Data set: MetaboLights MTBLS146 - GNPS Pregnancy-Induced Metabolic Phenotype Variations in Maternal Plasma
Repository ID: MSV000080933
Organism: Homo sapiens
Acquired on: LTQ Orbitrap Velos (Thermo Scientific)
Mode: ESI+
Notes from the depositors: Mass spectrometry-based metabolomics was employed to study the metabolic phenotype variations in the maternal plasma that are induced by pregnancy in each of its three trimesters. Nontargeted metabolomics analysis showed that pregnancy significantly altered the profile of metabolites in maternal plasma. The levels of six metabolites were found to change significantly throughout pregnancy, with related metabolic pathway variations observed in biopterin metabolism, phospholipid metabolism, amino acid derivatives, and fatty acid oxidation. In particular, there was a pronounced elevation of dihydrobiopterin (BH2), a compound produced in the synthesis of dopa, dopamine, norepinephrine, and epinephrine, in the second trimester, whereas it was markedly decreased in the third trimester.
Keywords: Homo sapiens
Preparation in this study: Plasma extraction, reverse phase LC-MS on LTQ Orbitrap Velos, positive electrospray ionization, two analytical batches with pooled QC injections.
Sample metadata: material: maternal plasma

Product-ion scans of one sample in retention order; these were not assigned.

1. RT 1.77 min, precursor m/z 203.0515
80.9764 222
83.0015 369
129.1635 533
142.9849 999
157.0891 112
159.1600 47
160.1145 115
185.0120 412

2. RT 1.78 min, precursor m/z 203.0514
81.0099 95
83.0351 138
129.1525 48
143.0368 999
185.0580 201

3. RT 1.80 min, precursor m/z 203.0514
80.9175 91
82.9684 127
113.0323 34
143.0906 999
185.0891 134

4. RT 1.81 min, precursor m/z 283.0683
152.9768 432
157.1343 58
164.8326 47
214.8587 256
217.1474 139
219.1661 148
222.9517 97
224.9360 121
239.0463 999
240.1757 55
244.8601 100
246.9348 115

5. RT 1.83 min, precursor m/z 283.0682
141.0099 40
152.9778 326
157.1635 31
165.0834 47
214.8390 170
217.1528 126
219.1817 135
222.9506 76
225.0392 116
239.1273 999
240.0941 72
244.9368 66
246.9221 82
265.1991 36

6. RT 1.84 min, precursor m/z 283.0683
141.0332 35
152.9810 518
157.1999 52
165.0575 37
207.2426 32
214.8357 124
217.2155 175
219.2101 185
223.0004 90
224.9647 86
239.0848 999
240.1167 77
245.0253 95
246.9510 104
265.3175 37

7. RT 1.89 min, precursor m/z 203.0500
99.1113 55
120.0425 33
120.8569 33
131.1219 48
133.0888 35
134.0809 54
143.0728 999
158.1243 77
170.8309 46
185.0077 400

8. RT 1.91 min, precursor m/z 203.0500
83.1181 75
134.1546 30
143.1196 999
158.1748 312
175.1897 73
185.1898 597

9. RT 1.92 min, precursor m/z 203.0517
70.0468 179
83.0953 181
113.0767 55
116.1494 719
128.1690 33
129.1133 72
143.1376 713
158.0928 999
158.9022 80
172.0539 571
185.0163 348
186.2261 30

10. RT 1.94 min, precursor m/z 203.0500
88.1171 327
113.1531 31
133.1099 390
143.1451 313
158.1351 783
172.1203 999
175.2011 52
185.1431 283

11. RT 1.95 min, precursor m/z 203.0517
88.1171 283
113.1479 32
143.1312 160
158.1203 558
172.0940 999
185.1372 113
186.0404 33

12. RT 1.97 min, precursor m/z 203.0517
133.0776 237
143.1067 270
158.1318 386
159.0901 33
172.1502 999
175.1119 54
185.0883 156

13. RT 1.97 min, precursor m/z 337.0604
132.0307 70
138.0977 67
146.0572 48
160.0310 32
175.0785 216
178.0093 49
203.0907 999
204.0119 703
217.0725 666
221.0643 119
233.0823 220
235.1814 30
247.0836 998
275.1131 71
279.1062 639
291.0977 151
293.1483 119

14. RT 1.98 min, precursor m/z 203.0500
83.0940 32
113.0360 32
115.1077 372
116.0780 684
125.1308 67
133.1317 432
140.8547 68
143.1249 630
158.1256 664
159.1872 71
167.1938 63
172.0897 999
185.0018 331
186.1214 61

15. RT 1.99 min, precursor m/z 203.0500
83.0324 49
112.1001 31
114.0951 35
115.1385 305
116.0934 524
125.1495 129
129.1186 53
167.1908 58
172.1195 999
185.0658 699

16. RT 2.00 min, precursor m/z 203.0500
70.0989 33
80.9788 50
82.8894 136
100.1199 98
116.1079 546
126.0619 43
128.1115 46
132.1166 70
133.1698 249
143.1772 999
161.0197 32
172.1499 769
172.9651 40
175.2083 53
185.0732 478
185.8512 94

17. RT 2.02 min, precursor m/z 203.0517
83.0209 99
113.1292 110
116.0462 428
143.0335 999
143.8243 34
146.0928 79
158.1447 533
159.1690 106
172.1711 899
174.9986 42
184.9798 824

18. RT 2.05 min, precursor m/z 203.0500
80.9971 62
83.0193 79
100.0545 77
113.0655 73
143.0744 999
144.0928 31
158.1476 410
172.1880 363
175.1392 148
185.1554 364

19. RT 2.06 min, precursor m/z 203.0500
115.0556 104
116.1251 352
121.1159 59
125.1519 73
130.1198 81
133.1009 141
134.0825 68
143.0817 999
158.2037 643
158.9398 108
172.1186 569
173.0767 33
185.0393 993
188.2149 71

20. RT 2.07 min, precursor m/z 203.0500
81.0830 59
83.1131 201
85.0598 40
126.0924 67
130.0987 68
132.1470 77
143.1252 999
145.9959 43
158.0975 280
172.2196 334
175.0767 50
185.2061 567

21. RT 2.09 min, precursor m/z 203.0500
83.0371 135
113.1536 149
114.0554 105
116.0881 161
119.1491 74
126.1409 105
143.0578 999
158.1772 420
172.1521 356
175.1480 183
185.1855 878

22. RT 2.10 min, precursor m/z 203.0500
81.0717 40
113.1362 146
115.1360 182
116.0902 228
142.9791 999
146.0399 42
158.1817 241
159.0657 95
165.0666 61
172.1087 595
185.1301 587
185.9492 75

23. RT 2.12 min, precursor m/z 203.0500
71.0326 80
83.0461 177
84.1187 50
99.9537 35
115.1185 85
116.1127 475
126.1267 114
133.0959 77
143.0999 650
144.1001 42
172.1131 999
185.2126 672
187.9989 55

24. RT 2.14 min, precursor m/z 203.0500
82.9386 51
100.1144 178
115.1278 163
125.1017 131
126.0517 107
128.0827 41
133.9219 52
143.1268 999
147.1169 38
150.1713 80
158.1646 295
159.1814 41
172.1791 538
185.0956 927

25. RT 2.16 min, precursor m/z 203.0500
83.0778 165
100.1092 372
113.0285 98
119.9974 87
131.1187 49
133.1557 532
143.1154 832
146.1402 81
160.1236 90
161.1275 108
172.1231 939
175.1544 64
185.0808 999
188.1611 103

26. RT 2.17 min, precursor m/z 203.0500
115.0381 248
116.1058 356
125.1288 171
126.1212 286
143.1194 910
146.0542 101
158.9745 114
160.1539 156
161.0904 50
172.1619 899
175.1234 89
185.1507 999
186.2344 179

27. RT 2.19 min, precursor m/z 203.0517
71.1040 85
88.1183 578
130.1626 57
143.0910 957
144.1044 65
153.1994 73
158.1906 356
159.0034 99
160.0111 53
167.1107 36
172.2199 974
175.1068 64
185.1618 999
186.1625 115
188.1078 81

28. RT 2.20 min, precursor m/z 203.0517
83.0536 55
115.1533 196
116.1328 183
125.1073 123
131.0747 52
143.0259 921
147.9843 34
150.0829 80
158.1135 777
172.1745 601
175.1011 283
185.0593 999
186.1790 123
188.0314 166

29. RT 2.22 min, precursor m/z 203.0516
112.1014 39
116.1152 316
126.1575 35
129.0821 32
133.1253 401
143.0430 999
158.1458 935
159.1383 77
160.0204 90
171.1369 248
172.1886 846
175.0569 284
185.0840 524

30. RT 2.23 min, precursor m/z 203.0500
88.1100 269
100.1334 433
113.0898 35
115.0838 114
126.1448 98
132.1749 51
143.0855 646
144.1197 159
147.0655 94
150.1231 39
157.0954 94
158.0868 621
161.1866 56
172.1636 999
175.0850 161
185.0704 796
185.9592 87
188.1733 86
